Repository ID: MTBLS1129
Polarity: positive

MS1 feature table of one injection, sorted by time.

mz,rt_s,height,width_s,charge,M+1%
468.305,330,8.5e3,3,1,22
395.326,330,5.9e3,3,1,28
457.230,330,6.8e3,3,1,24
370.295,330,6.6e3,3,-,-
279.094,331,4.0e4,1,1,17
298.045,331,2.6e4,2,-,-
318.877,331,9.5e3,1,-,-
214.089,331,4.0e4,125,-,-
184.002,331,1.1e4,116,-,-
302.305,331,4.7e4,3,-,-
255.945,331,1.8e4,6,-,-
539.210,331,1.4e4,3,1,23
627.534,331,4.1e3,120,-,-
158.026,332,2.0e4,125,-,-
531.266,332,5.8e3,3,1,25
357.276,332,4.6e3,3,1,30
318.299,333,2.1e4,3,1,18
272.200,333,1.2e4,3,1,17
256.168,333,5.3e3,3,1,19
258.278,333,4.4e3,3,-,-
288.200,334,2.5e4,3,1,15
288.197,335,2.6e4,3,1,15
255.942,336,1.5e4,5,-,-
426.261,336,7.0e3,3,1,25
455.383,337,1.4e4,3,1,26
382.316,337,8.4e3,3,1,23
175.131,337,7.1e3,3,-,-
215.092,337,4.6e3,68,-,-
262.637,337,4.2e3,3,-,-
104.106,338,2.5e4,3,1,5
253.633,338,2.1e4,3,-,-
490.290,338,1.3e4,3,1,21
552.261,338,8.7e3,3,1,26
321.129,338,8.1e3,3,1,17
149.059,338,5.5e3,3,-,-
295.606,338,4.9e3,3,2,30
263.198,339,1.5e4,3,1,18
357.277,339,6.8e3,3,1,28
518.321,341,9.0e3,3,1,28
494.322,341,2.2e4,3,1,24
266.638,341,5.1e3,3,-,-
542.324,341,5.0e3,3,1,34
282.903,341,4.6e3,30,-,-
350.254,342,6.0e3,5,1,27
228.267,343,2.5e4,3,1,15
149.059,345,9.6e3,3,-,-
266.284,345,7.8e3,3,-,-
264.268,345,6.6e3,3,-,-
300.289,345,4.3e4,3,1,18
284.292,345,2.3e4,3,1,14
384.241,345,4.4e3,3,1,27
322.270,345,1.3e4,3,1,19
252.269,345,8.3e3,3,1,19
337.074,346,9.6e3,2,1,30
245.615,346,7.2e3,3,2,21
410.266,346,5.7e3,3,1,27
474.256,347,7.1e3,3,1,24
490.223,347,6.7e3,3,1,24
447.180,347,6.0e3,3,1,19
434.266,347,4.8e3,3,1,28
311.257,347,4.3e3,3,1,20
416.337,347,1.6e4,3,1,22
266.638,348,5.3e4,3,2,22
516.305,348,3.1e4,3,1,22
578.275,348,1.5e4,3,1,27
494.549,348,1.2e4,2,-,-
104.106,348,4.9e4,4,1,5
308.614,348,7.9e3,3,2,33
374.316,348,5.8e3,3,1,23
595.265,348,5.0e3,3,1,27
242.282,349,1.1e4,3,1,17
337.104,349,5.6e3,14,-,-
255.193,350,3.1e4,3,1,12
482.325,350,6.9e3,3,1,26
255.942,351,1.4e4,6,-,-
277.236,351,8.3e3,3,1,18
659.249,351,4.7e3,3,1,30
258.278,351,8.2e3,3,1,18
343.245,352,3.2e4,3,1,16
304.299,352,1.3e4,3,1,23
321.262,352,1.7e4,3,1,19
511.157,352,1.5e4,3,1,23
302.215,352,4.2e3,2,-,-
527.131,352,9.1e3,3,1,26
337.273,353,8.2e3,3,-,-
256.299,353,5.0e3,3,1,20
478.291,353,1.9e4,3,1,22
61.007,354,6.0e3,118,-,-
302.305,354,3.5e4,3,1,19
361.272,354,8.8e3,6,-,-
502.292,354,2.6e4,3,1,22
284.292,354,9.1e3,2,1,19
568.340,354,6.7e3,3,1,30
279.647,355,2.9e4,3,2,27
415.353,355,2.1e4,3,1,23
542.320,355,1.8e4,3,1,27
321.621,355,4.6e3,3,-,-
544.339,355,4.5e4,3,1,25
566.323,355,5.1e3,2,1,27
291.646,356,1.0e4,3,2,29
